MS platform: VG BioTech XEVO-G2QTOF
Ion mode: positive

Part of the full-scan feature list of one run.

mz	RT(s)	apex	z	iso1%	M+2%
465.255	560	3.4e2	-	-	-
326.386	560	2.2e2	-	-	-
483.279	560	2.0e2	-	-	-
447.241	561	1.8e2	-	-	-
158.959	561	1.6e2	-	-	-
156.990	561	1.6e2	-	-	-
521.242	561	1.5e2	-	-	-
190.954	561	1.4e2	-	-	-
151.035	561	1.4e2	-	-	-
447.252	562	2.3e2	-	-	-
185.988	562	1.3e2	-	-	-
186.980	562	3.6e2	-	-	-
160.094	562	1.4e2	-	-	-
353.266	562	1.2e2	-	-	-
139.986	563	4.1e2	-	-	-
483.266	563	2.3e2	-	-	-
279.238	563	1.5e2	-	-	-
156.989	563	1.6e2	-	-	-
284.912	563	1.6e2	-	-	-
290.607	563	2.3e2	-	-	-
110.017	563	1.3e2	-	-	-
158.962	564	2.2e2	-	-	-
281.251	564	1.8e2	-	-	-
290.612	564	4.0e2	-	-	-
158.000	564	1.6e2	-	-	-
312.269	564	2.9e2	-	-	-
141.984	564	2.5e2	-	-	-
255.230	564	2.2e2	-	-	-
140.994	564	1.8e2	-	-	-
447.246	565	2.1e2	-	-	-
176.091	565	1.3e2	-	-	-
131.533	565	2.0e2	-	-	-
284.907	565	1.7e2	-	-	-
139.985	565	4.2e2	-	-	-
521.217	565	1.4e2	-	-	-
148.056	565	1.3e2	-	-	-
153.128	565	2.6e2	-	-	-
141.980	566	1.2e2	-	-	-
110.021	566	1.9e2	-	-	-
142.123	566	1.7e2	-	-	-
163.034	566	1.7e2	-	-	-
297.242	566	1.5e2	-	-	-
131.529	566	1.4e2	-	-	-
147.933	567	1.7e2	-	-	-
148.061	568	3.4e2	-	-	-
113.015	568	3.4e2	-	-	-
102.032	568	2.2e2	-	-	-
163.043	568	1.8e2	-	-	-
184.979	569	2.2e2	-	-	-
483.260	569	1.6e2	-	-	-
148.065	569	1.4e2	-	-	-
114.017	569	1.3e2	-	-	-
223.989	569	2.1e2	-	-	-
156.989	569	1.9e2	-	-	-
141.982	570	2.4e2	-	-	-
130.049	570	3.2e2	-	-	-
91.501	570	2.6e2	-	-	-
94.548	570	1.2e2	-	-	-
182.962	570	2.0e2	-	-	-
151.032	570	1.3e2	-	-	-
130.051	571	3.5e2	-	-	-
149.931	571	2.2e2	-	-	-
312.265	571	3.8e2	-	-	-
158.960	571	1.9e2	-	-	-
112.519	572	3.2e2	-	-	-
110.019	572	2.1e2	-	-	-
94.045	572	1.8e2	-	-	-
112.516	572	2.5e2	-	-	-
255.228	572	2.3e2	-	-	-
188.953	572	1.8e2	-	-	-
465.258	572	3.7e2	1	21	-
147.928	572	2.0e2	-	-	-
186.984	572	2.7e2	-	-	-
279.230	572	2.6e2	-	-	-
140.995	572	2.0e2	-	-	-
90.500	572	1.8e2	-	-	-
85.076	572	1.6e2	-	-	-
312.258	573	3.3e2	-	-	-
163.038	573	2.6e2	-	-	-
447.253	573	2.2e2	-	-	-
182.959	573	1.4e2	-	-	-
141.983	573	2.4e2	-	-	-
255.234	573	1.9e2	-	-	-
195.993	573	1.4e2	-	-	-
483.267	573	1.4e2	-	-	-
91.503	573	2.2e2	-	-	-
223.988	574	2.3e2	-	-	-
149.928	574	2.2e2	-	-	-
255.229	574	2.1e2	-	-	-
147.931	575	1.4e2	-	-	-
148.062	575	1.5e2	-	-	-
131.533	575	2.2e2	-	-	-
188.955	575	1.8e2	-	-	-
279.233	575	2.8e2	-	-	-
312.262	575	2.1e2	-	-	-
158.961	576	2.6e2	-	-	-
188.959	576	1.8e2	-	-	-
130.045	576	2.7e2	-	-	-
281.247	576	2.4e2	-	-	-
465.266	576	2.9e2	-	-	-
176.092	576	1.7e2	-	-	-
109.522	577	1.8e2	-	-	-
190.961	577	2.0e2	-	-	-
140.998	577	1.4e2	-	-	-
113.018	579	3.1e2	-	-	-
335.199	579	1.5e2	-	-	-
143.956	579	1.4e2	-	-	-
355.421	579	1.4e2	-	-	-
465.257	579	2.6e2	-	-	-
354.396	579	1.7e2	-	-	-
158.987	579	1.2e2	-	-	-
178.993	580	1.9e2	-	-	-
94.048	580	1.3e2	-	-	-
135.082	580	1.7e2	-	-	-
94.045	580	2.0e2	-	-	-
186.976	580	1.7e2	-	-	-
141.979	580	1.5e2	-	-	-
255.235	581	2.6e2	-	-	-
85.076	581	1.3e2	-	-	-
182.958	581	1.9e2	-	-	-
188.959	581	1.8e2	-	-	-
171.145	581	1.3e2	-	-	-
131.531	581	2.1e2	-	-	-
156.990	582	2.4e2	-	-	-
195.988	582	1.2e2	-	-	-
147.932	582	2.7e2	-	-	-
91.503	582	2.5e2	-	-	-
158.962	582	2.0e2	-	-	-
186.986	583	3.3e2	-	-	-
141.984	583	2.9e2	-	-	-
132.532	583	1.6e2	-	-	-
354.418	583	2.5e2	-	-	-
130.048	583	2.8e2	-	-	-
186.978	583	2.0e2	-	-	-
290.614	583	1.9e2	-	-	-
190.959	584	2.4e2	-	-	-
465.265	584	1.8e2	-	-	-
256.920	584	1.2e2	-	-	-
91.506	584	1.9e2	-	-	-
188.962	584	1.5e2	-	-	-
213.189	584	1.3e2	-	-	-
312.264	584	1.6e2	-	-	-
148.061	585	3.1e2	-	-	-
156.989	585	2.1e2	-	-	-
147.075	585	1.3e2	-	-	-
283.266	585	1.5e2	-	-	-
255.225	585	1.6e2	-	-	-
223.986	586	2.9e2	-	-	-
354.402	586	1.6e2	-	-	-
279.233	586	2.0e2	-	-	-
223.992	586	1.6e2	-	-	-
110.021	586	1.4e2	-	-	-
130.050	586	3.9e2	-	-	-
186.981	586	3.2e2	-	-	-
171.149	586	1.7e2	-	-	-
188.958	586	1.6e2	-	-	-
101.070	586	1.8e2	-	-	-
121.065	586	1.6e2	-	-	-
163.036	587	2.2e2	-	-	-
140.995	587	2.7e2	-	-	-
131.531	587	2.0e2	-	-	-
381.080	587	1.2e2	-	-	-
149.931	587	1.9e2	-	-	-
114.015	587	1.6e2	-	-	-
279.238	589	1.9e2	-	-	-
153.126	589	1.8e2	-	-	-
99.514	589	1.4e2	-	-	-
255.231	589	3.7e2	-	-	-
284.909	589	2.2e2	-	-	-
169.084	589	1.3e2	-	-	-
142.122	589	1.2e2	-	-	-
354.408	590	1.5e2	-	-	-
99.511	590	1.8e2	-	-	-
311.258	590	4.2e2	-	-	-
399.251	590	3.8e2	-	-	-
186.980	590	3.1e2	-	-	-
497.344	590	3.7e2	-	-	-
188.959	590	2.1e2	-	-	-
455.296	590	1.7e2	-	-	-
151.036	590	1.5e2	-	-	-
279.234	590	1.3e2	-	-	-
297.145	591	1.5e2	-	-	-
497.333	591	2.4e2	-	-	-
283.261	591	1.4e2	-	-	-
85.075	591	1.3e2	-	-	-
163.039	591	2.6e2	-	-	-
148.061	591	2.0e2	-	-	-
131.534	592	2.8e2	-	-	-
91.506	592	2.8e2	-	-	-
158.965	592	1.5e2	-	-	-
101.072	592	1.7e2	-	-	-
497.354	592	3.0e2	-	-	-
284.915	592	2.9e2	-	-	-
121.065	592	1.6e2	-	-	-
158.959	592	1.3e2	-	-	-
131.531	593	2.1e2	-	-	-
281.244	593	1.8e2	-	-	-
163.033	593	1.3e2	-	-	-
163.042	593	1.9e2	-	-	-
176.094	593	1.8e2	-	-	-
158.986	593	1.3e2	-	-	-
354.404	593	1.3e2	-	-	-
186.979	593	3.3e2	-	-	-
141.984	593	3.0e2	-	-	-
165.984	594	1.3e2	-	-	-
116.072	594	1.2e2	-	-	-
112.519	594	3.2e2	-	-	-
101.068	594	2.1e2	-	-	-
110.022	594	1.8e2	-	-	-
91.501	594	2.3e2	-	-	-
522.356	594	1.6e2	-	-	-
311.263	595	1.2e2	-	-	-
190.955	595	2.0e2	-	-	-
281.254	595	1.6e2	-	-	-
130.048	595	3.1e2	-	-	-
142.125	595	1.5e2	-	-	-
147.078	595	1.2e2	-	-	-
497.342	595	2.2e2	-	-	-
279.230	595	2.0e2	-	-	-
297.244	595	1.8e2	-	-	-
142.119	595	1.7e2	-	-	-
91.503	596	3.5e2	-	-	-
130.053	596	1.8e2	-	-	-
85.077	596	1.5e2	-	-	-
186.982	596	3.6e2	-	-	-
190.958	596	2.1e2	-	-	-
153.128	596	2.2e2	-	-	-
101.072	597	1.7e2	-	-	-
149.930	597	1.7e2	-	-	-
160.985	597	1.6e2	-	-	-
151.033	597	1.3e2	-	-	-
163.038	597	2.7e2	-	-	-
94.045	597	1.8e2	-	-	-
143.958	597	1.5e2	-	-	-
176.092	597	1.7e2	-	-	-
283.270	598	2.0e2	-	-	-
284.913	598	1.8e2	-	-	-
169.088	599	1.3e2	-	-	-
99.512	599	1.6e2	-	-	-
311.259	599	1.4e2	-	-	-
90.498	600	1.3e2	-	-	-
149.931	600	1.3e2	-	-	-
141.983	600	2.1e2	-	-	-
223.989	600	3.0e2	-	-	-
335.200	600	1.3e2	-	-	-
279.232	601	1.8e2	-	-	-
109.523	601	2.1e2	-	-	-
148.060	601	1.7e2	-	-	-
163.033	601	1.6e2	-	-	-
147.932	601	1.9e2	-	-	-
153.131	601	1.7e2	-	-	-
101.069	601	1.5e2	-	-	-
156.988	601	1.9e2	-	-	-
381.084	601	1.6e2	-	-	-
176.089	602	1.2e2	-	-	-
186.980	602	4.2e2	-	-	-
148.063	602	2.6e2	-	-	-
140.993	602	2.4e2	-	-	-
99.511	602	1.6e2	-	-	-
128.106	602	1.2e2	-	-	-
188.957	602	1.7e2	-	-	-
110.019	602	1.6e2	-	-	-
297.242	603	1.5e2	-	-	-
158.986	603	1.5e2	-	-	-
101.072	603	1.4e2	-	-	-
106.084	603	1.3e2	-	-	-
188.954	603	2.2e2	-	-	-
256.915	603	1.4e2	-	-	-
94.045	604	2.7e2	-	-	-
148.059	604	2.1e2	-	-	-
140.990	604	2.0e2	-	-	-
110.023	604	1.8e2	-	-	-
281.246	604	2.1e2	-	-	-
195.994	604	1.6e2	-	-	-
176.092	604	1.2e2	-	-	-
99.513	604	1.5e2	-	-	-
279.163	604	2.5e2	-	-	-
149.928	604	2.1e2	-	-	-
279.235	604	1.6e2	-	-	-
132.532	604	1.4e2	-	-	-
141.983	605	3.1e2	-	-	-
279.226	605	1.5e2	-	-	-
114.015	605	1.4e2	-	-	-
138.056	605	1.3e2	-	-	-
130.049	605	3.3e2	-	-	-
182.958	605	3.1e2	-	-	-
142.988	605	1.6e2	-	-	-
283.255	605	1.6e2	-	-	-
131.533	605	3.4e2	-	-	-
112.516	606	2.5e2	-	-	-
147.074	606	2.3e2	-	-	-
158.959	606	1.6e2	-	-	-
205.086	606	1.4e2	-	-	-
190.962	606	1.3e2	-	-	-
163.038	606	2.9e2	-	-	-
135.081	606	1.8e2	-	-	-
186.986	606	3.8e2	-	-	-
112.522	606	3.3e2	-	-	-
156.988	606	2.2e2	-	-	-
449.107	606	1.7e2	-	-	-
148.062	606	1.7e2	-	-	-
85.077	606	1.6e2	-	-	-
113.016	606	3.9e2	-	-	-
190.959	606	1.5e2	-	-	-
281.250	607	2.2e2	-	-	-
158.983	607	1.5e2	-	-	-
130.051	607	3.8e2	-	-	-
279.157	607	3.1e2	-	-	-
156.993	607	1.3e2	-	-	-
116.070	607	1.2e2	-	-	-
140.993	607	2.7e2	-	-	-
251.136	607	1.5e2	-	-	-
256.915	607	1.3e2	-	-	-
223.990	608	3.6e2	-	-	-
91.500	608	1.6e2	-	-	-
149.931	608	1.8e2	-	-	-
465.269	609	1.3e2	-	-	-
465.258	610	1.3e2	-	-	-
255.232	610	2.2e2	-	-	-
147.930	610	1.6e2	-	-	-
297.242	610	2.4e2	-	-	-
381.080	610	1.4e2	-	-	-
223.992	610	1.8e2	-	-	-
121.062	610	1.3e2	-	-	-
281.245	611	2.0e2	-	-	-
140.995	611	3.5e2	-	-	-
109.520	611	1.5e2	-	-	-
160.098	611	1.4e2	-	-	-
151.034	611	1.9e2	-	-	-
190.951	611	1.7e2	-	-	-
114.016	612	1.6e2	-	-	-
89.506	612	1.4e2	-	-	-
142.123	612	2.2e2	-	-	-
182.964	612	1.9e2	-	-	-
156.992	612	2.1e2	-	-	-
91.502	612	3.6e2	-	-	-
106.086	612	1.4e2	-	-	-
142.991	612	1.3e2	-	-	-
465.265	613	2.0e2	-	-	-
143.958	613	1.4e2	-	-	-
121.066	613	1.6e2	-	-	-
153.130	613	1.3e2	-	-	-
186.982	613	2.4e2	-	-	-
171.150	614	1.7e2	-	-	-
131.535	614	2.3e2	-	-	-
149.932	614	2.3e2	-	-	-
163.036	614	2.0e2	-	-	-
284.916	614	1.7e2	-	-	-
255.232	614	1.7e2	-	-	-
176.089	614	1.4e2	-	-	-
90.502	614	3.2e2	-	-	-
147.076	614	1.8e2	-	-	-
156.992	614	2.6e2	-	-	-
114.017	614	1.4e2	-	-	-
279.230	614	1.3e2	-	-	-
190.956	615	1.7e2	-	-	-
113.020	615	2.5e2	-	-	-
85.075	615	2.0e2	-	-	-
149.931	615	1.4e2	-	-	-
251.136	615	1.2e2	-	-	-
158.960	616	1.4e2	-	-	-
281.251	616	1.3e2	-	-	-
149.022	616	1.5e2	-	-	-
106.084	616	1.9e2	-	-	-
195.993	616	1.5e2	-	-	-
131.533	617	3.0e2	-	-	-
137.964	617	1.4e2	-	-	-
140.993	617	2.4e2	-	-	-
110.019	617	2.0e2	-	-	-
115.963	617	1.3e2	-	-	-
141.983	617	2.1e2	-	-	-
141.981	618	1.9e2	-	-	-
89.507	618	1.3e2	-	-	-
141.989	618	1.2e2	-	-	-
163.040	618	2.6e2	-	-	-
156.994	618	1.6e2	-	-	-
186.985	618	2.1e2	-	-	-
149.927	618	1.8e2	-	-	-
188.954	618	1.7e2	-	-	-
465.259	618	1.8e2	-	-	-
268.082	618	1.2e2	-	-	-
109.521	620	1.8e2	-	-	-
102.127	620	1.5e2	-	-	-
171.149	620	1.4e2	-	-	-
190.953	620	1.3e2	-	-	-
140.989	620	1.4e2	-	-	-
223.989	620	4.3e2	-	-	-
101.072	620	2.4e2	-	-	-
149.933	620	1.7e2	-	-	-
142.989	620	1.6e2	-	-	-
113.016	621	4.1e2	-	-	-
313.270	621	1.5e2	-	-	-
279.230	621	1.3e2	-	-	-
130.050	621	3.6e2	-	-	-
142.122	621	1.9e2	-	-	-
147.930	621	1.8e2	-	-	-
284.265	621	1.3e2	-	-	-
355.101	621	1.3e2	-	-	-
91.506	622	2.0e2	-	-	-
148.060	622	3.4e2	-	-	-
